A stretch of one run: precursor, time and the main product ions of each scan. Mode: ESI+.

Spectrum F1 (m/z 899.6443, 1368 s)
           mass    Relative (%)
        226.952               3
        899.644             100

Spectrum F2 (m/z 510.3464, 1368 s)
           mass    Relative (%)
        508.337               2
        510.347             100

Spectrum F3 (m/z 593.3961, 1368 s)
           mass    Relative (%)
        593.396             100

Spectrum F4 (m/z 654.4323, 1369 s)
           mass    Relative (%)
        654.432             100

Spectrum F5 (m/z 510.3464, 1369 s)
           mass    Relative (%)
        129.988               2
        265.963               1
        304.975               1
        508.335               1
        510.346             100

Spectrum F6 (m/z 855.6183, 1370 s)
           mass    Relative (%)
        226.952               4
        855.618             100

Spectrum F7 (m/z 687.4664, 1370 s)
           mass    Relative (%)
        226.952               3
        654.433               5
        654.935               5
        655.441               6
        655.941               5
        685.451               9
        685.953               8
        687.466             100

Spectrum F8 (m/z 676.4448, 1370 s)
           mass    Relative (%)
         90.977               5
        129.987               3
        226.952               5
        265.964              11
        676.446             100

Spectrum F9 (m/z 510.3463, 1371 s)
           mass    Relative (%)
        265.964               1
        510.346             100

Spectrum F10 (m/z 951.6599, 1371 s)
           mass    Relative (%)
        226.953               2
        639.358               2
        951.660             100

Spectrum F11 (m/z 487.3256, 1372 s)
           mass    Relative (%)
        487.325             100
        487.361              23

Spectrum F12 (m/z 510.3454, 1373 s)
           mass    Relative (%)
         85.997               1
        129.988               1
        510.346             100

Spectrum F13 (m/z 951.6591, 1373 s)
           mass    Relative (%)
        639.356               2
        951.658             100

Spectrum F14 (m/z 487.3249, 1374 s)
           mass    Relative (%)
        487.325             100
        487.361              20

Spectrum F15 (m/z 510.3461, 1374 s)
           mass    Relative (%)
        129.988               1
        265.963               1
        508.334               1
        510.346             100

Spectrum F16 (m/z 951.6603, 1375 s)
           mass    Relative (%)
        226.952               2
        639.357               2
        951.661             100

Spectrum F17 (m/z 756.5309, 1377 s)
           mass    Relative (%)
         90.977               5
        226.952               7
        720.472               5
        720.972               6
        721.473               5
        756.529             100

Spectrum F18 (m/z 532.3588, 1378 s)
           mass    Relative (%)
        531.386              20
        532.359             100

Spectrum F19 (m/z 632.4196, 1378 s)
           mass    Relative (%)
         90.977              16
        158.964               4
        226.952              39
        294.939               3
        362.927               8
        630.419               4
        630.914               5
        632.419             100

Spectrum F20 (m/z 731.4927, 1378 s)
           mass    Relative (%)
        729.475              14
        729.582               8
        729.978              14
        731.493             100

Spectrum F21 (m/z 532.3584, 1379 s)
           mass    Relative (%)
        226.952               2
        532.358             100

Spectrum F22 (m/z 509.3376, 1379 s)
           mass    Relative (%)
        265.963               3
        507.329              10
        509.337             100

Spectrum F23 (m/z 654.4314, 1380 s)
           mass    Relative (%)
        652.426               9
        652.930               8
        654.432             100

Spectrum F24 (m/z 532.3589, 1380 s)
           mass    Relative (%)
        188.103               1
        226.952               1
        532.359             100

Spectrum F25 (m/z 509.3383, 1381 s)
           mass    Relative (%)
        129.988               3
        265.962               2
        304.975               2
        507.329               5
        509.338             100

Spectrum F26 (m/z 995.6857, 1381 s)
           mass    Relative (%)
        995.687             100

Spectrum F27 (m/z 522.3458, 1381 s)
           mass    Relative (%)
        522.346             100

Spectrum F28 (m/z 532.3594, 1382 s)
           mass    Relative (%)
        226.951               1
        532.359             100

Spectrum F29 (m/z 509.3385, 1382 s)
           mass    Relative (%)
        129.987               1
        265.962               2
        304.974               2
        507.330               4
        509.338             100

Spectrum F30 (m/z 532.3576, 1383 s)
           mass    Relative (%)
         90.977               1
        226.953               1
        532.359             100

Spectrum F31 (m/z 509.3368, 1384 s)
           mass    Relative (%)
        129.988               3
        265.962               3
        507.329               6
        509.338             100

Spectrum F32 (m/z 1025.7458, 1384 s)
           mass    Relative (%)
        226.953               4
       1023.730              26
       1025.748             100

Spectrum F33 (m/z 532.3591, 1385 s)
           mass    Relative (%)
        226.951               1
        530.380               1
        532.359             100

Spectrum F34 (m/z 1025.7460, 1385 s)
           mass    Relative (%)
       1023.733              33
       1025.746             100

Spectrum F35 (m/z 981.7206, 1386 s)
           mass    Relative (%)
         90.977               3
        226.952               4
        265.963               5
        979.707              18
        981.721             100

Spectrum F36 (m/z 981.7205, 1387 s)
           mass    Relative (%)
        979.706              41
        981.721             100

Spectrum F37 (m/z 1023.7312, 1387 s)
           mass    Relative (%)
         90.977               7
       1021.706               9
       1023.732             100

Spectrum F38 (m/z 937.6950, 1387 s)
           mass    Relative (%)
         90.977               4
        935.681              18
        937.695             100

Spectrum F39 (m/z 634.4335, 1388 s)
           mass    Relative (%)
         90.977              21
        158.964               4
        226.952              49
        294.938               4
        362.927              13
        430.915               3
        634.434             100

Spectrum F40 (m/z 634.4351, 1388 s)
           mass    Relative (%)
         90.977              15
        158.964               4
        226.952              45
        294.940               3
        362.928              11
        430.915               3
        632.421               3
        632.922               3
        634.434             100

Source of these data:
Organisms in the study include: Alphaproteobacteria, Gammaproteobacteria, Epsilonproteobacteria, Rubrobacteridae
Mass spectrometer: maXis
This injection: material: bacterial cells; method: C18 reversed phase, positive ESI, maXis QToF; extract: acetone extract of biomass
Title: A metabolomics toolbox to assess and compare the metabolic potential of unexplored recalcitrant bacteria
Accession: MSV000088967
